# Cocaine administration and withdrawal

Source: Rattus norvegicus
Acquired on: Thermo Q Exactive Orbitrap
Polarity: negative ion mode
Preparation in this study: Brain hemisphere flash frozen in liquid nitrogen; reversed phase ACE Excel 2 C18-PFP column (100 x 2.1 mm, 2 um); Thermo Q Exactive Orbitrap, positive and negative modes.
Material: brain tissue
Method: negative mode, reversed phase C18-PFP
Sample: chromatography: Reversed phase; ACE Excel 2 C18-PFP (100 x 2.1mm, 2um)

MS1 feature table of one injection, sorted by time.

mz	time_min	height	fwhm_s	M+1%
396.3	5.86	2.5e4	2	-
786.5	5.86	2.1e4	8	54
849.3	5.86	1.8e4	6	-
662.1	5.86	1.5e4	2	-
946.3	5.86	1.5e4	6	-
608.9	5.86	9.1e3	5	-
805.3	5.86	9.0e3	8	-
709.3	5.86	6.1e3	5	-
590.6	5.86	5.8e3	5	-
766.6	5.86	5.7e3	10	-
862.2	5.86	1.8e4	3	-
900.5	5.86	1.8e4	7	-
941.8	5.86	1.7e4	10	-
927.9	5.86	1.4e4	6	-
167.0	5.86	1.0e4	6	-
950.3	5.86	9.3e3	4	-
974.4	5.86	9.1e3	11	-
804.6	5.86	8.5e3	6	-
265.3	5.86	7.7e3	3	-
713.3	5.86	7.5e3	6	-
935.4	5.86	6.7e3	3	93
652.4	5.86	5.5e3	6	-
844.3	5.87	2.6e4	6	-
930.8	5.87	2.6e4	7	-
940.4	5.87	1.7e4	4	-
534.5	5.87	1.6e4	8	-
341.3	5.87	1.6e4	3	32
879.6	5.87	1.4e4	2	87
473.4	5.87	1.3e4	21	-
922.0	5.87	9.0e3	8	-
643.2	5.87	8.6e3	5	-
95.0	5.87	8.6e3	14	-
945.1	5.87	8.5e3	11	-
474.4	5.87	7.5e3	11	-
810.7	5.87	7.1e3	3	-
962.7	5.87	7.0e3	6	-
243.1	5.87	6.4e3	3	-
905.6	5.88	2.6e4	7	-
864.4	5.88	2.1e4	2	67
859.0	5.88	1.8e4	6	-
924.9	5.88	1.5e4	6	-
947.0	5.88	1.3e4	6	-
711.8	5.88	1.2e4	6	-
987.9	5.88	1.2e4	3	-
228.6	5.88	1.1e4	6	-
955.6	5.88	1.1e4	4	-
707.5	5.88	1.0e4	4	-
752.6	5.88	1.0e4	9	66
851.2	5.88	8.9e3	9	-
775.6	5.88	8.8e3	11	-
653.5	5.88	7.3e3	9	-
452.4	5.88	6.7e3	4	-
648.7	5.88	6.6e3	6	-
989.6	5.88	5.8e3	3	-
890.0	5.88	2.0e4	3	-
626.7	5.88	1.5e4	7	-
674.2	5.88	1.2e4	6	-
888.7	5.88	1.2e4	4	-
691.5	5.88	1.1e4	3	-
592.5	5.88	9.4e3	5	-
812.5	5.88	6.6e3	3	-
623.2	5.88	5.7e3	2	-
628.4	5.89	3.2e4	11	-
900.1	5.89	1.6e4	2	86
475.5	5.89	1.6e4	6	-
808.4	5.89	1.4e4	11	55
948.0	5.89	1.4e4	7	-
675.2	5.89	1.3e4	3	-
608.3	5.89	1.2e4	2	-
644.1	5.89	1.1e4	10	-
689.6	5.89	1.1e4	7	-
866.6	5.89	8.1e3	4	-
609.2	5.89	7.8e3	15	-
829.3	5.89	7.4e3	3	-
696.6	5.89	7.1e3	4	-
425.4	5.89	5.9e3	2	-
994.6	5.89	5.4e3	3	-
655.5	5.90	2.6e4	12	-
882.6	5.90	2.4e4	4	-
373.4	5.90	1.4e4	2	-
788.6	5.90	1.4e4	3	-
519.5	5.90	1.3e4	3	-
677.4	5.90	1.2e4	4	-
619.9	5.90	1.1e4	2	-
606.1	5.90	1.1e4	3	-
448.5	5.90	9.9e3	3	-
728.7	5.90	8.7e3	7	-
610.6	5.90	8.1e3	4	-
322.4	5.90	7.0e3	2	-
611.8	5.90	6.5e3	4	-
579.6	5.90	6.1e3	6	-
638.9	5.90	5.7e3	6	-
356.2	5.91	2.5e4	3	-
731.6	5.91	2.0e4	6	-
518.5	5.91	1.8e4	8	-
326.4	5.91	1.8e4	6	-
906.8	5.91	1.0e4	3	-
979.1	5.91	9.3e3	3	-
967.5	5.91	9.2e3	2	-
523.3	5.91	8.4e3	4	-
995.3	5.91	8.1e3	3	-
778.0	5.91	7.0e3	3	-
737.0	5.91	6.6e3	5	-
668.5	5.91	6.5e3	8	-
937.7	5.91	6.1e3	5	-
400.2	5.91	2.9e4	3	-
596.2	5.91	2.1e4	2	-
687.6	5.91	1.9e4	7	-
357.9	5.91	1.8e4	3	-
764.0	5.91	1.6e4	3	-
772.4	5.91	1.3e4	4	-
466.5	5.91	1.2e4	2	49
606.9	5.91	1.2e4	5	-
782.5	5.91	1.1e4	6	-
881.5	5.91	1.1e4	3	-
173.0	5.91	1.0e4	23	-
700.7	5.91	9.6e3	3	-
856.4	5.91	8.4e3	3	-
578.5	5.91	7.9e3	3	-
577.5	5.91	6.7e3	4	-
799.4	5.91	6.6e3	7	-
727.9	5.91	6.4e3	6	-
465.6	5.91	6.0e3	4	-
504.6	5.91	5.9e3	3	-
692.7	5.91	5.7e3	2	-
973.6	5.91	5.6e3	2	-
287.3	5.91	5.4e3	10	-
582.0	5.92	3.6e4	2	-
595.9	5.92	3.1e4	3	-
861.8	5.92	3.0e4	5	-
634.7	5.92	2.4e4	9	-
597.1	5.92	1.9e4	2	-
662.8	5.92	1.9e4	12	-
891.4	5.92	1.7e4	17	-
421.3	5.92	1.6e4	4	-
655.2	5.92	1.5e4	9	-
684.3	5.92	1.5e4	5	-
398.6	5.92	1.4e4	6	-
369.4	5.92	1.4e4	4	-
377.3	5.92	1.3e4	4	-
678.5	5.92	1.2e4	4	-
865.0	5.92	1.1e4	4	-
653.8	5.92	1.1e4	3	-
704.9	5.92	9.6e3	3	-
726.2	5.92	8.5e3	3	-
612.5	5.92	8.5e3	4	-
665.0	5.92	7.6e3	5	-
461.5	5.92	7.3e3	6	-
922.4	5.92	6.8e3	5	-
733.6	5.92	6.7e3	14	-
718.6	5.93	3.3e4	13	-
368.4	5.93	3.0e4	4	-
447.5	5.93	2.8e4	9	-
382.4	5.93	1.7e4	3	-
867.4	5.93	1.5e4	2	-
944.5	5.93	1.3e4	3	-
709.5	5.93	1.0e4	3	-
649.0	5.93	1.0e4	6	-
683.3	5.93	9.8e3	7	-
671.3	5.93	8.7e3	10	-
839.6	5.93	8.5e3	3	-
748.5	5.93	7.7e3	6	-
553.5	5.93	7.5e3	8	-
810.3	5.93	6.2e3	3	-
989.2	5.93	6.1e3	2	-
276.4	5.93	5.7e3	9	-
536.8	5.93	5.6e3	4	-
815.3	5.93	5.6e3	3	-
773.6	5.93	2.1e4	8	66
902.6	5.93	1.7e4	8	-
829.9	5.93	1.5e4	2	-
949.0	5.93	1.4e4	6	-
889.4	5.93	1.4e4	7	-
676.8	5.93	1.2e4	3	-
824.4	5.93	9.1e3	4	-
804.4	5.93	8.6e3	3	-
744.8	5.93	8.0e3	4	-
912.3	5.93	7.9e3	10	-
529.7	5.93	7.9e3	3	-
751.3	5.93	7.6e3	4	-
682.4	5.93	7.4e3	5	-
476.5	5.93	6.8e3	11	-
701.2	5.94	1.9e4	4	41
897.5	5.94	1.6e4	5	-
834.6	5.94	1.5e4	18	40
791.6	5.94	1.2e4	15	-
639.4	5.94	1.1e4	5	-
500.2	5.94	1.1e4	6	-
639.9	5.94	1.1e4	2	-
611.1	5.94	1.0e4	4	-
636.2	5.94	9.2e3	3	-
796.6	5.94	7.0e3	3	-
528.7	5.94	5.4e3	2	-
433.0	5.95	2.2e4	2	-
862.6	5.95	2.1e4	7	-
939.9	5.95	1.4e4	4	-
537.5	5.95	1.2e4	9	-
667.3	5.95	1.2e4	2	-
732.6	5.95	1.1e4	8	-
735.5	5.95	1.1e4	6	75
